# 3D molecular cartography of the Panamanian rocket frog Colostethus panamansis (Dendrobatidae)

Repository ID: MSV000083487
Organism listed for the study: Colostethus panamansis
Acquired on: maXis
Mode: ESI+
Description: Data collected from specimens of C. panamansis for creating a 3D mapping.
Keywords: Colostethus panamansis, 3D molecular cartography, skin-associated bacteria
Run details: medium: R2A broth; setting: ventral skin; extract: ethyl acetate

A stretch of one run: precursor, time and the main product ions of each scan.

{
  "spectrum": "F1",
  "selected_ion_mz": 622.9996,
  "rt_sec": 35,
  "peak_list": [[287.946,5],[289.944,8],[291.939,4],[331.954,10],[349.965,5],[351.960,6],[353.955,5],[393.969,22],[413.975,15],[415.971,15],[455.986,20],[457.985,6],[475.994,22],[477.989,37],[540.006,100],[541.008,10],[558.016,31]]
}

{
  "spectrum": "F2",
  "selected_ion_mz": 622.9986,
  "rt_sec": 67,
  "peak_list": [[269.935,4],[289.943,7],[331.953,10],[351.960,8],[353.958,4],[393.971,19],[395.968,6],[413.977,13],[415.972,14],[455.987,15],[457.983,5],[475.994,23],[477.989,35],[478.994,6],[540.005,100],[541.009,9],[558.018,32]]
}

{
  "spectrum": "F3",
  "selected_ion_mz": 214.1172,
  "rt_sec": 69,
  "peak_list": [[98.060,22],[99.063,4],[109.076,4],[111.081,4],[113.034,4],[113.984,5],[127.087,40],[130.921,10],[133.907,4],[133.935,5],[134.885,4],[155.082,100],[156.082,20],[166.940,10],[167.948,5],[176.925,4],[183.911,4],[184.954,16],[185.926,3],[186.955,4],[194.938,6],[196.947,4],[197.112,5],[198.101,3],[202.968,15],[203.935,4],[204.941,4]]
}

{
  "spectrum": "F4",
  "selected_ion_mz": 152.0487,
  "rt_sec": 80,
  "peak_list": [[109.053,15],[110.035,100],[123.066,13],[128.043,37],[129.049,4],[134.048,12],[134.091,5],[135.030,97],[135.947,5],[136.030,9],[146.075,6],[150.068,6],[150.087,7]]
}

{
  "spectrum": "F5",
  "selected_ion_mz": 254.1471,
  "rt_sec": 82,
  "peak_list": [[97.920,4],[98.060,16],[112.073,3],[122.094,4],[125.075,10],[127.090,6],[129.102,6],[136.063,6],[137.078,3],[139.049,3],[166.135,7],[167.118,23],[168.121,4],[169.134,16],[194.097,3],[194.124,11],[195.112,100],[196.118,25],[197.128,32],[198.130,4],[202.129,3],[204.924,3],[209.107,4],[211.145,4],[237.136,4],[239.145,3],[240.960,4],[241.967,4]]
}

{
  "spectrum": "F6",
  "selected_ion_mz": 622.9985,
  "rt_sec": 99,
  "peak_list": [[289.943,6],[331.953,12],[351.959,8],[393.968,20],[395.968,4],[413.977,10],[415.970,11],[455.986,18],[457.980,6],[475.992,23],[477.990,39],[540.006,100],[541.005,11],[558.017,28]]
}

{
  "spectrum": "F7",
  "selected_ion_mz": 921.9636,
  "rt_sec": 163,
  "peak_list": [[159.002,65],[514.801,61],[644.011,100],[824.080,74],[830.446,72]]
}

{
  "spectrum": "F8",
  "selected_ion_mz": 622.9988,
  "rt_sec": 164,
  "peak_list": [[289.944,5],[331.953,12],[351.960,9],[353.954,5],[393.970,21],[395.967,4],[413.977,14],[415.973,13],[455.986,19],[457.985,5],[475.994,23],[477.989,39],[478.989,6],[540.006,100],[541.007,13],[558.016,34]]
}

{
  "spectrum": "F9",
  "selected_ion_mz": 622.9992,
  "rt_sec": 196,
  "peak_list": [[125.991,5],[269.935,6],[289.941,9],[290.928,5],[291.939,6],[331.954,14],[333.946,5],[349.963,5],[351.957,8],[353.955,6],[373.964,6],[393.969,27],[413.976,15],[415.971,12],[455.987,22],[457.983,5],[475.993,21],[477.988,40],[478.988,5],[540.006,100],[541.006,12],[558.017,36]]
}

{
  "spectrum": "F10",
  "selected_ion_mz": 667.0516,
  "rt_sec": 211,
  "peak_list": [[455.985,5],[540.003,10],[622.032,100],[623.037,14]]
}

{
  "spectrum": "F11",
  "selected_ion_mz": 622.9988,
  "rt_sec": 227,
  "peak_list": [[289.943,7],[331.952,14],[333.952,5],[351.960,8],[353.956,5],[393.970,20],[413.976,13],[415.973,15],[455.989,16],[457.983,5],[475.993,24],[477.989,38],[540.006,100],[541.006,12],[558.017,34]]
}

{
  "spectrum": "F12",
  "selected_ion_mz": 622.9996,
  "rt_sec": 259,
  "peak_list": [[125.992,5],[289.943,7],[290.928,5],[331.953,12],[351.959,10],[353.956,6],[393.970,20],[413.977,16],[415.973,15],[455.985,22],[457.983,6],[475.993,24],[477.989,34],[478.984,6],[540.006,100],[541.010,13],[558.016,32],[559.018,4]]
}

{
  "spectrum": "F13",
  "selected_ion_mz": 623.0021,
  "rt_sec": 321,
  "peak_list": [[269.935,5],[289.942,7],[291.936,5],[331.951,12],[351.957,8],[353.957,5],[393.970,20],[395.967,5],[413.975,16],[415.971,11],[455.985,19],[457.982,5],[475.990,20],[477.987,37],[478.983,5],[540.004,100],[541.008,12],[558.015,34]]
}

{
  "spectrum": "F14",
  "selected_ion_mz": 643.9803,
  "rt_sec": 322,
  "peak_list": [[480.717,48],[483.674,30],[545.668,32],[596.782,35],[602.020,100]]
}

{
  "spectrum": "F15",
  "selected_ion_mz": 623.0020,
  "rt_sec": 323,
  "peak_list": [[289.945,9],[331.953,14],[351.956,6],[353.958,6],[393.970,20],[413.978,14],[415.972,12],[455.986,18],[457.983,5],[475.991,17],[477.990,31],[540.008,100],[541.011,12],[558.016,32],[559.019,6]]
}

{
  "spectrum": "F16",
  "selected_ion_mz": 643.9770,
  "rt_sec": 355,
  "peak_list": [[380.883,100],[386.460,57],[403.798,60],[427.779,57],[431.889,56],[447.766,68]]
}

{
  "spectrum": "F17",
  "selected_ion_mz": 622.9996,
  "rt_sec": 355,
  "peak_list": [[269.936,8],[289.946,5],[331.958,9],[351.964,9],[353.954,5],[393.973,21],[413.978,14],[415.975,15],[455.988,18],[457.986,5],[475.995,24],[477.992,36],[540.009,100],[541.006,13],[558.018,33],[559.016,6]]
}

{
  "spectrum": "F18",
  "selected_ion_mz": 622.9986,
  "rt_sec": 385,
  "peak_list": [[289.942,8],[291.937,5],[331.953,10],[351.961,7],[393.969,25],[413.977,12],[415.973,12],[455.989,18],[457.984,6],[475.994,29],[477.989,42],[540.006,100],[541.009,13],[558.016,36]]
}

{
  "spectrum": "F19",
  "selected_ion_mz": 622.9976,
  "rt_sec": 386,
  "peak_list": [[287.948,5],[289.944,5],[290.929,4],[329.956,6],[331.955,10],[351.959,6],[353.956,5],[393.968,20],[395.963,5],[413.976,12],[415.970,10],[455.987,16],[457.983,4],[475.993,18],[477.988,40],[478.980,5],[540.006,100],[541.008,12],[558.016,36]]
}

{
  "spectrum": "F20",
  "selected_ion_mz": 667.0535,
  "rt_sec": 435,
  "peak_list": [[540.005,11],[622.031,100],[623.031,12]]
}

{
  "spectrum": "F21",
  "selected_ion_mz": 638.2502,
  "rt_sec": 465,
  "peak_list": [[116.069,13],[125.072,23],[126.053,13],[127.089,5],[152.068,10],[153.091,4],[154.048,3],[155.075,4],[169.102,12],[170.098,6],[171.087,6],[187.103,10],[199.072,5],[200.055,37],[204.082,4],[210.155,3],[211.106,64],[212.110,26],[230.112,12],[245.124,3],[259.092,100],[260.093,11],[277.103,12],[306.129,3],[345.177,9],[346.202,4],[395.031,4],[396.097,4],[449.154,4],[485.867,5],[517.180,8],[535.185,18],[536.196,8],[537.022,4],[538.007,4],[576.731,4]]
}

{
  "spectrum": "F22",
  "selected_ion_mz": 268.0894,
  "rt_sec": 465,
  "peak_list": [[101.064,5],[108.089,3],[112.049,8],[120.078,9],[128.988,4],[133.097,4],[135.032,12],[139.123,4],[149.035,3],[150.089,4],[152.056,100],[153.040,11],[154.055,3],[156.055,5],[165.065,5],[165.098,4],[168.083,4],[169.102,5],[171.116,4],[174.987,5],[185.013,4],[187.964,3],[191.011,3],[191.088,3],[201.121,4],[207.155,4],[209.107,4],[214.928,4],[225.155,5],[228.141,3],[243.908,4],[247.926,4],[249.960,3],[258.244,4],[259.971,3],[262.087,4]]
}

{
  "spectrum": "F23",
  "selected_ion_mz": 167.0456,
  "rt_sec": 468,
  "peak_list": [[98.993,12],[115.003,17],[133.010,14],[135.011,9],[149.045,23],[149.955,10],[150.031,8],[151.024,100],[152.027,25],[156.996,10]]
}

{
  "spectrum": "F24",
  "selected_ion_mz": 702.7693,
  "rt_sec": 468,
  "peak_list": [[126.060,8],[145.067,7],[151.091,11],[159.071,6],[167.080,16],[169.094,48],[200.057,10],[211.078,6],[211.106,70],[212.108,11],[229.114,8],[242.114,8],[258.081,5],[259.094,100],[260.091,9],[260.115,6],[270.113,11],[277.100,12],[340.223,6],[341.148,17],[342.146,9],[359.153,7],[445.180,6],[474.218,9],[497.132,6],[517.178,6],[535.179,15],[536.187,8],[609.286,6],[613.854,5],[644.011,31],[644.067,6],[645.036,8],[663.224,7],[685.977,6],[693.808,5]]
}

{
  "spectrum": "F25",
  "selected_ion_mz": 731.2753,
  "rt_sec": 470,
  "peak_list": [[99.091,9],[110.062,9],[125.097,9],[126.055,15],[161.157,10],[169.094,25],[195.072,6],[200.056,29],[211.107,87],[259.091,100],[260.097,17],[267.083,7],[277.103,7],[281.004,7],[324.131,8],[327.129,16],[345.138,15],[370.177,8],[405.186,7],[406.177,6],[416.175,36],[417.173,9],[476.172,7],[483.585,6],[504.885,7],[506.918,8],[515.482,7],[532.252,7],[534.989,6],[535.188,25],[540.013,6],[550.190,7],[596.879,6],[604.309,7],[644.002,17],[703.280,6]]
}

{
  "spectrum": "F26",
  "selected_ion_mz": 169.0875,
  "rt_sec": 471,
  "peak_list": [[96.084,12],[99.060,12],[102.942,10],[104.911,20],[114.998,10],[124.074,18],[133.012,67],[151.023,100],[152.029,22],[152.068,10],[153.012,22],[154.072,11],[155.079,12],[156.996,11],[166.951,14],[167.059,47]]
}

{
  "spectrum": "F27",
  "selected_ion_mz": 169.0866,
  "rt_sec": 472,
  "peak_list": [[95.034,12],[98.063,11],[102.968,12],[107.046,12],[113.121,13],[114.113,14],[117.010,11],[123.089,10],[130.994,10],[131.999,10],[133.015,29],[136.038,13],[151.024,100],[167.053,11]]
}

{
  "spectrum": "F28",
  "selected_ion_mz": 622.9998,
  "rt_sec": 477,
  "peak_list": [[125.992,4],[247.932,5],[269.936,5],[287.945,5],[289.944,9],[290.929,5],[291.938,5],[331.956,12],[351.960,13],[353.959,5],[393.969,23],[395.962,5],[413.978,18],[415.972,15],[455.989,21],[457.983,7],[475.994,20],[477.989,39],[540.006,100],[541.008,15],[558.017,30],[559.021,4]]
}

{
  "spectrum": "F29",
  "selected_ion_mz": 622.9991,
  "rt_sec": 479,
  "peak_list": [[204.974,4],[287.945,5],[289.942,9],[291.936,4],[311.944,4],[331.953,13],[351.958,8],[353.959,5],[373.963,5],[391.972,4],[393.970,27],[395.967,6],[413.976,16],[415.971,18],[455.988,20],[457.984,5],[475.995,24],[477.989,40],[478.991,6],[540.006,100],[541.010,14],[558.018,35],[559.019,5]]
}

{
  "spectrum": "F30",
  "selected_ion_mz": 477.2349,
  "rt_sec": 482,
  "peak_list": [[95.059,5],[129.107,6],[138.055,6],[139.098,6],[148.066,5],[168.070,5],[173.045,5],[179.079,5],[180.101,8],[189.088,6],[191.119,5],[195.076,5],[204.087,6],[224.132,5],[242.082,5],[266.140,5],[266.180,7],[276.158,9],[294.169,40],[312.180,5],[313.182,7],[339.251,6],[340.189,5],[341.298,5],[357.225,5],[375.193,5],[386.196,16],[390.148,5],[400.992,5],[414.190,16],[418.191,8],[419.189,6],[430.189,9],[432.205,100],[433.207,26],[434.196,7]]
}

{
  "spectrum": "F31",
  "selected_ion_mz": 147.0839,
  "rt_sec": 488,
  "peak_list": [[106.065,11],[116.051,11],[131.060,100],[132.066,75],[133.065,16]]
}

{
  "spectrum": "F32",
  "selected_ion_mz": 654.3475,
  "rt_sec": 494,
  "peak_list": [[101.071,4],[106.054,3],[153.139,21],[169.132,5],[181.133,28],[182.132,6],[197.167,5],[200.139,8],[209.128,100],[210.129,21],[225.166,3],[228.137,8],[315.170,4],[316.166,5],[322.208,21],[323.222,5],[333.177,11],[334.179,4],[339.238,3],[422.277,11],[423.282,4],[424.274,3],[450.267,49],[451.273,6],[452.273,3],[521.353,4],[549.339,19],[550.349,6],[557.335,3]]
}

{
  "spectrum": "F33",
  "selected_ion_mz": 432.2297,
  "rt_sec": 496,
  "peak_list": [[103.127,9],[108.043,7],[123.053,9],[125.073,25],[131.046,8],[137.071,100],[138.075,8],[178.116,8],[182.127,65],[183.132,11],[185.070,8],[192.085,12],[221.166,45],[223.833,8],[232.923,7],[249.158,34],[249.221,7],[258.108,9],[261.119,16],[266.228,10],[274.184,8],[294.221,9],[327.133,7],[328.139,9],[331.003,8],[344.262,10],[345.146,7],[355.063,11],[367.776,8],[370.703,9],[381.758,7],[385.177,7],[387.194,21],[388.197,25],[392.190,12],[395.775,7]]
}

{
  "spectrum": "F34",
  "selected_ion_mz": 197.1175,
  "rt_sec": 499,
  "peak_list": [[96.046,6],[97.075,5],[98.060,4],[100.074,6],[100.102,5],[109.904,6],[123.055,5],[124.112,11],[126.074,6],[127.075,5],[137.071,8],[141.137,8],[141.978,6],[142.123,5],[151.119,8],[152.108,14],[153.066,14],[154.048,5],[154.073,100],[155.076,21],[169.077,5],[169.134,62],[176.978,5],[180.098,27],[185.045,5]]
}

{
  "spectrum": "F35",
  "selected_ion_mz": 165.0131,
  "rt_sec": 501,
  "peak_list": [[115.001,27],[121.009,32],[125.082,34],[133.015,48],[147.079,41],[151.026,100],[153.170,26]]
}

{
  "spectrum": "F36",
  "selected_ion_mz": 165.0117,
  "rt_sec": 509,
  "peak_list": [[118.963,10],[122.016,12],[133.014,21],[147.004,8],[149.046,16],[151.025,100]]
}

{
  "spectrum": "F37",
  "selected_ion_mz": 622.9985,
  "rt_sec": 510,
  "peak_list": [[125.991,5],[269.936,6],[289.942,7],[291.939,4],[309.951,5],[329.958,6],[331.952,11],[333.949,5],[349.965,4],[351.960,10],[353.954,6],[373.962,4],[393.970,23],[413.975,17],[415.971,16],[416.958,4],[455.986,20],[457.987,6],[475.993,26],[477.988,42],[478.989,6],[540.006,100],[541.007,12],[558.016,35]]
}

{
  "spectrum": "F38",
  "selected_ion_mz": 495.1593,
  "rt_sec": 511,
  "peak_list": [[131.045,4],[137.020,9],[138.065,4],[167.088,4],[197.081,3],[230.101,6],[231.126,5],[243.112,23],[258.125,7],[260.143,8],[262.095,6],[276.132,12],[277.133,9],[278.137,4],[286.116,15],[315.156,5],[343.132,4],[359.170,100],[360.174,22],[361.192,3],[461.207,3]]
}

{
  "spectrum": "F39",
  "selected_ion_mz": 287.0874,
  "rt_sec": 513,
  "peak_list": [[97.103,15],[103.010,16],[103.054,76],[104.060,26],[105.069,19],[107.049,79],[119.086,14],[121.040,43],[130.067,12],[131.047,52],[133.061,13],[135.044,12],[136.063,11],[139.050,100],[140.053,18],[145.070,13],[157.078,14],[166.932,12],[176.088,11],[183.074,9],[190.997,11],[195.002,13],[204.102,11],[214.021,11],[217.036,11],[223.126,9],[226.949,9],[229.882,9],[233.042,9],[274.102,9]]
}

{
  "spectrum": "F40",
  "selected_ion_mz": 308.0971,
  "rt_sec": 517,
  "peak_list": [[111.047,8],[111.845,7],[121.082,6],[124.036,5],[136.035,5],[137.103,5],[147.065,5],[154.960,5],[160.101,8],[167.001,8],[175.026,8],[177.124,6],[186.034,5],[186.091,6],[188.071,8],[193.067,5],[194.096,6],[204.049,11],[216.100,27],[216.968,6],[217.067,5],[217.105,7],[220.971,7],[233.082,5],[235.136,7],[241.109,6],[243.106,6],[244.080,5],[257.001,8],[257.977,6],[259.863,6],[262.106,100],[263.102,5],[269.904,5],[273.155,7],[292.095,5]]
}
